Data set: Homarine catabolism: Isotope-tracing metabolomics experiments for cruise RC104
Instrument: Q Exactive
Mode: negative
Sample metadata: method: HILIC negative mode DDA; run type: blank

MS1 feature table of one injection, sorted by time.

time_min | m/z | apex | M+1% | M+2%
11.45 | 134.0712 | 1.6e4 | - | -
11.45 | 241.8947 | 1.6e4 | - | -
11.45 | 202.0725 | 1.5e4 | - | -
11.45 | 94.9125 | 1.5e4 | - | -
11.45 | 171.1381 | 1.4e4 | - | -
11.47 | 88.0391 | 9.5e4 | - | -
11.47 | 145.0509 | 7.5e4 | - | -
11.47 | 235.9531 | 6.6e4 | - | -
11.47 | 120.0554 | 5.9e4 | - | -
11.47 | 148.0506 | 5.4e4 | - | -
11.47 | 105.0445 | 5.3e4 | - | -
11.47 | 171.0667 | 3.8e4 | - | -
11.47 | 157.0510 | 3.6e4 | - | -
11.47 | 150.9370 | 2.9e4 | - | -
11.47 | 98.9477 | 2.8e4 | - | -
11.47 | 105.9881 | 2.5e4 | - | -
11.47 | 61.9980 | 2.4e4 | - | -
11.47 | 212.9373 | 2.4e4 | - | -
11.47 | 175.0616 | 2.1e4 | - | -
11.47 | 244.9032 | 1.7e4 | - | -
11.47 | 146.0349 | 1.5e4 | - | -
11.50 | 61.0004 | 9.3e4 | - | -
11.50 | 116.9273 | 8.2e4 | - | -
11.50 | 61.1150 | 7.2e4 | - | -
11.50 | 212.8742 | 4.3e4 | - | -
11.50 | 211.2788 | 4.0e4 | - | -
11.50 | 134.9594 | 3.6e4 | - | -
11.50 | 173.9565 | 2.4e4 | - | -
11.50 | 194.9390 | 1.9e4 | - | -
11.50 | 146.0964 | 1.8e4 | - | -
11.50 | 194.9051 | 1.7e4 | - | -
11.50 | 176.8164 | 1.6e4 | - | -
11.52 | 61.0166 | 2.8e4 | - | -
11.52 | 165.0395 | 2.8e4 | - | -
11.52 | 187.0603 | 1.8e4 | - | -
11.52 | 232.9239 | 1.7e4 | - | -
11.52 | 239.1396 | 1.6e4 | - | -
11.52 | 94.0285 | 1.2e4 | - | -
11.54 | 100.9843 | 9.3e4 | - | -
11.54 | 95.9748 | 9.3e4 | - | -
11.54 | 154.9463 | 6.2e4 | - | -
11.54 | 90.9322 | 3.8e4 | - | -
11.54 | 212.1314 | 3.3e4 | - | -
11.54 | 77.9683 | 1.2e4 | - | -
11.56 | 124.0061 | 7.8e4 | - | -
11.56 | 106.9424 | 3.2e4 | - | -
11.56 | 158.9553 | 1.5e4 | - | -
11.56 | 127.0250 | 1.4e4 | - | -
11.58 | 214.9330 | 5.3e4 | - | -
11.58 | 174.9537 | 1.8e4 | - | -
11.58 | 312.9014 | 1.3e4 | - | -
11.58 | 119.0602 | 1.2e4 | - | -
11.58 | 129.9585 | 1.2e4 | - | -
11.63 | 123.9008 | 6.5e4 | - | -
11.65 | 212.0173 | 3.4e4 | - | -
11.65 | 380.8527 | 2.0e4 | - | -
11.65 | 215.0819 | 1.7e4 | - | -
11.65 | 232.8954 | 1.5e4 | - | -
11.65 | 61.0205 | 1.2e4 | - | -
11.67 | 94.9629 | 3.1e4 | - | -
11.67 | 140.9181 | 1.5e4 | - | -
11.69 | 76.9900 | 6.6e4 | - | -
11.69 | 114.9005 | 3.4e4 | - | -
11.72 | 61.0255 | 1.6e4 | - | -
11.72 | 108.0554 | 1.5e4 | - | -
11.72 | 87.0187 | 1.5e4 | - | -
11.74 | 211.2789 | 3.9e4 | - | -
11.74 | 173.0445 | 3.5e4 | - | -
11.74 | 103.9189 | 2.5e4 | - | -
11.74 | 119.0238 | 1.7e4 | - | -
11.74 | 113.0343 | 1.6e4 | - | -
11.76 | 156.9384 | 1.7e4 | - | -
11.76 | 283.8798 | 1.6e4 | - | -
11.76 | 116.8983 | 1.5e4 | - | -
11.76 | 154.0863 | 1.4e4 | - | -
11.76 | 264.9276 | 1.2e4 | - | -
11.76 | 110.0234 | 1.2e4 | - | -
11.79 | 94.9125 | 1.7e4 | - | -
11.79 | 101.0343 | 1.7e4 | - | -
11.79 | 134.0712 | 1.6e4 | - | -
11.79 | 211.9170 | 1.3e4 | - | -
11.81 | 108.0190 | 2.5e4 | - | -
11.81 | 138.0662 | 2.5e4 | - | -
11.81 | 145.0608 | 1.7e4 | - | -
11.83 | 110.0347 | 4.8e4 | - | -
11.83 | 132.9931 | 2.0e4 | - | -
11.83 | 116.8987 | 1.7e4 | - | -
11.83 | 208.9492 | 1.6e4 | - | -
11.83 | 173.0825 | 1.5e4 | - | -
11.85 | 143.1066 | 3.7e4 | - | -
11.85 | 80.0104 | 3.4e4 | - | -
11.85 | 166.0217 | 3.1e4 | - | -
11.85 | 97.9718 | 2.3e4 | - | -
11.85 | 129.0545 | 2.0e4 | - | -
11.85 | 142.9160 | 1.3e4 | - | -
11.85 | 256.9463 | 1.3e4 | - | -
11.87 | 61.0360 | 2.8e4 | - | -
11.87 | 162.0662 | 2.6e4 | - | -
11.87 | 121.0395 | 2.5e4 | - | -
11.87 | 94.9917 | 2.4e4 | - | -
11.87 | 190.9740 | 2.1e4 | - | -
11.87 | 175.0617 | 2.1e4 | - | -
11.87 | 96.0553 | 2.1e4 | - | -
11.87 | 146.0712 | 1.6e4 | - | -
11.87 | 161.0822 | 1.3e4 | - | -
11.90 | 131.0351 | 5.4e4 | - | -
11.90 | 130.0398 | 5.2e4 | - | -
11.90 | 94.9629 | 3.0e4 | - | -
11.90 | 90.0084 | 2.5e4 | - | -
11.90 | 173.9767 | 1.8e4 | - | -
11.90 | 189.0773 | 1.8e4 | - | -
11.90 | 172.0620 | 1.8e4 | - | -
11.90 | 296.8830 | 1.7e4 | - | -
11.90 | 116.0241 | 1.4e4 | - | -
11.90 | 133.0395 | 1.4e4 | - | -
11.92 | 92.9276 | 1.7e4 | - | -
11.94 | 304.9201 | 1.5e4 | - | -
11.94 | 203.9282 | 1.3e4 | - | -
11.97 | 166.0533 | 8.0e4 | - | -
11.97 | 283.8798 | 1.3e4 | - | -
11.97 | 123.0188 | 1.2e4 | - | -
11.99 | 61.1148 | 1.1e5 | - | -
11.99 | 211.2794 | 6.7e4 | - | -
11.99 | 212.8740 | 6.1e4 | - | -
11.99 | 123.6761 | 1.2e4 | - | -
12.01 | 141.0003 | 8.4e4 | - | -
12.01 | 96.9761 | 6.8e4 | - | -
12.01 | 148.1121 | 5.1e4 | - | -
12.01 | 212.0162 | 4.2e4 | - | -
12.02 | 341.1085 | 8.7e4 | 18 | -
12.02 | 125.8990 | 2.8e4 | - | -
12.02 | 412.8488 | 1.4e4 | - | -
12.02 | 319.8738 | 1.2e4 | - | -
12.04 | 212.1308 | 4.9e4 | - | -
12.04 | 283.6359 | 4.1e4 | - | -
12.04 | 296.8789 | 1.5e4 | - | -
12.04 | 199.1695 | 1.4e4 | - | -
12.04 | 101.9795 | 1.3e4 | - | -
12.07 | 157.0148 | 7.6e4 | - | -
12.07 | 206.9518 | 5.2e4 | - | -
12.07 | 157.1223 | 3.8e4 | - | -
12.07 | 61.0165 | 2.5e4 | - | -
12.07 | 115.0388 | 2.3e4 | - | -
12.07 | 274.8807 | 1.9e4 | - | -
12.07 | 222.9108 | 1.6e4 | - | -
12.07 | 239.1396 | 1.5e4 | - | -
12.07 | 236.9141 | 1.5e4 | - | -
12.07 | 135.0346 | 1.5e4 | - | -
12.09 | 101.0595 | 6.1e4 | - | -
12.09 | 135.9553 | 1.4e4 | - | -
12.09 | 211.9116 | 1.2e4 | - | -
12.11 | 294.8765 | 2.4e4 | - | -
12.11 | 125.8979 | 2.3e4 | - | -
12.11 | 256.9107 | 2.2e4 | - | -
12.11 | 61.0034 | 1.8e4 | - | -
12.11 | 274.9216 | 1.8e4 | - | -
12.11 | 206.1623 | 1.6e4 | - | -
12.11 | 131.0450 | 1.4e4 | - | -
12.11 | 61.0048 | 1.3e4 | - | -
12.13 | 256.9462 | 1.7e4 | - | -
12.15 | 145.0494 | 8.3e4 | - | -
12.15 | 212.0175 | 4.5e4 | - | -
12.15 | 192.9716 | 1.2e4 | - | -
12.18 | 82.0397 | 7.8e4 | - | -
12.18 | 212.1323 | 3.9e4 | - | -
12.18 | 108.0190 | 2.2e4 | - | -
12.18 | 65.9972 | 1.9e4 | - | -
12.18 | 61.0140 | 1.8e4 | - | -
12.18 | 212.0322 | 1.3e4 | - | -
12.19 | 61.9980 | 2.8e4 | - | -
12.19 | 116.9583 | 2.2e4 | - | -
12.19 | 212.0269 | 1.5e4 | - | -
12.22 | 68.0128 | 5.5e4 | - | -
12.22 | 124.0504 | 4.0e4 | - | -
12.22 | 149.0458 | 1.9e4 | - | -
12.22 | 146.0712 | 1.6e4 | - | -
12.22 | 252.8919 | 1.4e4 | - | -
12.22 | 134.0712 | 1.3e4 | - | -
12.22 | 154.0863 | 1.3e4 | - | -
12.22 | 152.0455 | 1.2e4 | - | -
12.24 | 61.1148 | 8.2e4 | - | -
12.24 | 212.8740 | 5.4e4 | - | -
12.24 | 211.2790 | 5.0e4 | - | -
12.24 | 212.1241 | 1.8e4 | - | -
12.24 | 61.0044 | 1.4e4 | - | -
12.24 | 254.9260 | 1.3e4 | - | -
12.26 | 212.0252 | 2.3e4 | - | -
12.26 | 212.1225 | 1.8e4 | - | -
12.26 | 241.9980 | 1.6e4 | - | -
12.26 | 178.8144 | 1.2e4 | - | -
12.28 | 159.9918 | 4.5e4 | - | -
12.28 | 202.0726 | 1.4e4 | - | -
12.28 | 203.0555 | 1.4e4 | - | -
12.30 | 141.0002 | 7.0e4 | - | -
12.30 | 217.9827 | 2.9e4 | - | -
12.30 | 249.9792 | 2.0e4 | - | -
12.30 | 160.9533 | 1.7e4 | - | -
12.30 | 202.0045 | 1.6e4 | - | -
12.30 | 215.0671 | 1.4e4 | - | -
12.30 | 143.0338 | 1.4e4 | - | -
12.30 | 265.9569 | 1.3e4 | - | -
12.30 | 158.9553 | 1.3e4 | - | -
12.33 | 150.0662 | 4.0e4 | - | -
12.33 | 107.0238 | 3.7e4 | - | -
12.33 | 138.0661 | 2.8e4 | - | -
12.33 | 111.0551 | 2.6e4 | - | -
12.33 | 296.8828 | 1.7e4 | - | -
12.33 | 92.9276 | 1.2e4 | - | -
12.35 | 144.0142 | 4.6e4 | - | -
12.35 | 74.0234 | 4.0e4 | - | -
12.35 | 199.9846 | 2.4e4 | - | -
12.35 | 61.0165 | 2.0e4 | - | -
12.35 | 96.9104 | 1.6e4 | - | -
12.37 | 61.1150 | 8.2e4 | - | -
12.37 | 146.0448 | 4.8e4 | - | -
12.37 | 184.0068 | 3.9e4 | - | -
12.37 | 233.9602 | 1.3e4 | - | -
12.39 | 99.9244 | 2.4e4 | - | -
12.39 | 157.0108 | 1.7e4 | - | -
12.42 | 221.1539 | 1.6e4 | - | -
12.42 | 174.8889 | 1.5e4 | - | -
12.44 | 143.9145 | 2.6e4 | - | -
12.44 | 92.9660 | 1.6e4 | - | -
12.46 | 181.0133 | 2.8e4 | - | -
12.46 | 144.0556 | 2.7e4 | - | -
12.48 | 141.0002 | 7.2e4 | - | -
12.48 | 131.0338 | 3.4e4 | - | -
12.50 | 61.9980 | 2.1e4 | - | -
12.52 | 131.0814 | 4.3e4 | - | -
12.52 | 90.0084 | 2.5e4 | - | -
12.52 | 116.0241 | 1.7e4 | - | -
12.52 | 146.0349 | 1.5e4 | - | -
12.57 | 174.0874 | 4.4e4 | - | -
12.57 | 61.0168 | 3.2e4 | - | -
12.57 | 212.1229 | 1.7e4 | - | -
12.59 | 174.9734 | 2.0e4 | - | -
12.59 | 135.9552 | 1.4e4 | - | -
12.61 | 207.9524 | 1.6e4 | - | -
12.63 | 92.0240 | 8.3e4 | - | -
12.63 | 120.0554 | 6.8e4 | - | -
12.63 | 148.0505 | 6.7e4 | - | -
12.63 | 131.0351 | 5.3e4 | - | -
12.63 | 130.0398 | 5.2e4 | - | -
12.63 | 134.0348 | 4.9e4 | - | -
12.63 | 107.0431 | 4.3e4 | - | -
12.63 | 111.0551 | 4.2e4 | - | -
12.63 | 107.0238 | 3.8e4 | - | -
12.63 | 137.0344 | 2.5e4 | - | -
12.63 | 100.0390 | 2.0e4 | - | -
12.63 | 65.9972 | 1.8e4 | - | -
12.63 | 173.0824 | 1.7e4 | - | -
12.63 | 134.9221 | 1.4e4 | - | -
12.63 | 165.0771 | 1.3e4 | - | -
12.65 | 145.0508 | 7.7e4 | - | -
12.65 | 82.0285 | 6.2e4 | - | -
12.65 | 123.0551 | 5.0e4 | - | -
12.65 | 122.0347 | 4.9e4 | - | -
12.65 | 133.0508 | 3.8e4 | - | -
12.65 | 159.0666 | 3.1e4 | - | -
12.65 | 157.0509 | 2.9e4 | - | -
12.65 | 175.0616 | 2.6e4 | - | -
12.65 | 247.9115 | 1.3e4 | - | -
12.67 | 136.0504 | 7.4e4 | - | -
12.67 | 65.0132 | 5.3e4 | - | -
12.67 | 150.0662 | 4.7e4 | - | -
12.67 | 68.0128 | 4.2e4 | - | -
12.67 | 108.0190 | 3.1e4 | - | -
12.67 | 66.0084 | 2.9e4 | - | -
12.67 | 149.0458 | 2.7e4 | - | -
12.67 | 294.8767 | 2.5e4 | - | -
12.67 | 203.9282 | 1.7e4 | - | -
12.67 | 245.9135 | 1.6e4 | - | -
12.67 | 152.0454 | 1.3e4 | - | -
12.70 | 188.9535 | 8.6e4 | - | -
12.70 | 61.0011 | 7.7e4 | - | -
12.70 | 161.0445 | 3.1e4 | - | -
12.70 | 187.0240 | 1.8e4 | - | -
12.70 | 297.8853 | 1.7e4 | - | -
12.70 | 298.9031 | 1.5e4 | - | -
12.74 | 208.9491 | 1.7e4 | - | -
12.74 | 303.8761 | 1.2e4 | - | -
12.76 | 284.2674 | 1.8e4 | - | -
12.76 | 239.1396 | 1.4e4 | - | -
12.76 | 356.8576 | 1.2e4 | - | -
12.78 | 132.0290 | 8.1e4 | - | -
12.78 | 158.0072 | 5.2e4 | - | -
12.78 | 159.0288 | 2.7e4 | - | -
12.78 | 61.0030 | 1.3e4 | - | -
12.80 | 145.0509 | 7.0e4 | - | -
12.80 | 148.0505 | 4.8e4 | - | -
12.80 | 118.0398 | 4.2e4 | - | -
12.80 | 122.0348 | 4.1e4 | - | -
12.80 | 131.0351 | 3.6e4 | - | -
12.80 | 107.0431 | 3.2e4 | - | -
12.80 | 163.0616 | 3.2e4 | - | -
12.80 | 174.9402 | 2.8e4 | - | -
12.80 | 212.1238 | 1.8e4 | - | -
12.80 | 149.0459 | 1.8e4 | - | -
12.80 | 177.0773 | 1.8e4 | - | -
12.80 | 146.0712 | 1.6e4 | - | -
12.80 | 235.9040 | 1.5e4 | - | -
12.80 | 138.9403 | 1.2e4 | - | -
12.80 | 134.0712 | 1.2e4 | - | -
12.83 | 61.0167 | 3.0e4 | - | -
12.83 | 93.0081 | 1.9e4 | - | -
12.83 | 189.0773 | 1.7e4 | - | -
12.83 | 80.9733 | 1.6e4 | - | -
12.87 | 181.9581 | 2.0e4 | - | -
12.87 | 324.8543 | 2.0e4 | - | -
12.87 | 90.0084 | 1.8e4 | - | -
12.91 | 129.0181 | 2.8e4 | - | -
12.91 | 204.9124 | 2.0e4 | - | -
12.91 | 319.8740 | 1.8e4 | - | -
12.93 | 61.1150 | 9.1e4 | - | -
12.93 | 61.0364 | 2.4e4 | - | -
12.93 | 156.9384 | 1.8e4 | - | -
12.93 | 61.0202 | 1.5e4 | - | -
12.93 | 61.0198 | 1.3e4 | - | -
12.95 | 76.9900 | 6.4e4 | - | -
12.95 | 61.0168 | 3.6e4 | - | -
12.95 | 61.9980 | 3.0e4 | - | -
12.97 | 141.0002 | 6.9e4 | - | -
12.97 | 338.8956 | 2.8e4 | - | -
12.97 | 141.9652 | 2.7e4 | - | -
12.99 | 190.9741 | 2.2e4 | - | -
12.99 | 336.8617 | 1.5e4 | - | -
12.99 | 232.9238 | 1.2e4 | - | -
13.02 | 253.9022 | 3.6e4 | - | -
13.02 | 228.9314 | 2.8e4 | - | -
13.02 | 196.9311 | 1.4e4 | - | -
13.02 | 256.9464 | 1.3e4 | - | -
13.04 | 212.0257 | 1.7e4 | - | -
13.04 | 145.0131 | 1.7e4 | - | -
13.04 | 206.9366 | 1.3e4 | - | -
13.04 | 200.9530 | 1.3e4 | - | -
13.08 | 245.9134 | 1.6e4 | - | -
13.10 | 157.0147 | 7.3e4 | - | -
13.10 | 211.2790 | 5.0e4 | - | -
13.10 | 107.0238 | 3.2e4 | - | -
13.10 | 127.8961 | 1.2e4 | - | -
13.13 | 261.8909 | 1.8e4 | - | -
13.13 | 108.0190 | 1.7e4 | - | -
13.13 | 65.9972 | 1.7e4 | - | -
13.15 | 118.0034 | 1.6e4 | - | -
13.15 | 222.9107 | 1.5e4 | - | -
13.17 | 177.0395 | 5.5e4 | - | -
13.17 | 274.8808 | 2.2e4 | - | -
13.17 | 136.8618 | 1.6e4 | - | -
13.17 | 356.8576 | 1.4e4 | - | -
13.17 | 316.8654 | 1.4e4 | - | -
13.19 | 264.8993 | 2.2e4 | - | -
13.19 | 232.8954 | 1.9e4 | - | -
13.19 | 277.8891 | 1.6e4 | - | -
13.19 | 92.9743 | 1.4e4 | - | -
13.21 | 173.9767 | 1.7e4 | - | -
13.21 | 117.0908 | 1.6e4 | - | -
13.21 | 296.8786 | 1.6e4 | - | -
13.21 | 339.8699 | 1.6e4 | - | -
13.21 | 382.8170 | 1.4e4 | - | -
13.23 | 214.9330 | 6.8e4 | - | -
13.23 | 142.9620 | 2.7e4 | - | -
13.23 | 380.8525 | 2.3e4 | - | -
13.25 | 61.0202 | 1.5e4 | - | -
13.25 | 273.9249 | 1.3e4 | - | -
13.28 | 61.0008 | 8.5e4 | - | -
13.28 | 141.0002 | 6.5e4 | - | -
13.28 | 61.0364 | 1.6e4 | - | -
13.28 | 136.8618 | 1.5e4 | - | -
13.30 | 238.9481 | 4.3e4 | - | -
13.30 | 144.9743 | 3.5e4 | - | -
13.30 | 254.9259 | 1.9e4 | - | -
13.30 | 289.8967 | 1.6e4 | - | -
13.30 | 189.9543 | 1.5e4 | - | -
13.32 | 102.0547 | 5.0e4 | - | -
13.32 | 150.9583 | 3.5e4 | - | -
13.34 | 210.0589 | 5.1e4 | - | -
13.34 | 252.8916 | 2.6e4 | - | -
13.36 | 61.1149 | 9.4e4 | - | -
13.36 | 211.2791 | 5.5e4 | - | -
13.36 | 94.9917 | 4.4e4 | - | -
13.36 | 156.9384 | 2.0e4 | - | -
13.36 | 190.9512 | 1.9e4 | - | -
13.36 | 274.9216 | 1.5e4 | - | -
13.36 | 288.9015 | 1.3e4 | - | -
13.36 | 201.9276 | 1.2e4 | - | -
13.38 | 227.2010 | 1.5e4 | - | -
13.40 | 131.0338 | 4.4e4 | - | -
13.43 | 302.8647 | 2.2e4 | - | -
13.43 | 136.8621 | 1.9e4 | - | -
13.44 | 61.0008 | 1.1e5 | - | -
13.44 | 240.9458 | 2.0e4 | - | -
13.47 | 212.0184 | 3.2e4 | - | -
13.51 | 82.0047 | 2.7e4 | - | -
13.51 | 207.9523 | 1.7e4 | - | -
13.51 | 306.8844 | 1.5e4 | - | -
13.51 | 100.0027 | 1.3e4 | - | -
13.51 | 316.8655 | 1.2e4 | - | -
13.53 | 61.1149 | 7.5e4 | - | -
13.53 | 115.0024 | 3.7e4 | - | -
13.53 | 96.9104 | 1.4e4 | - | -
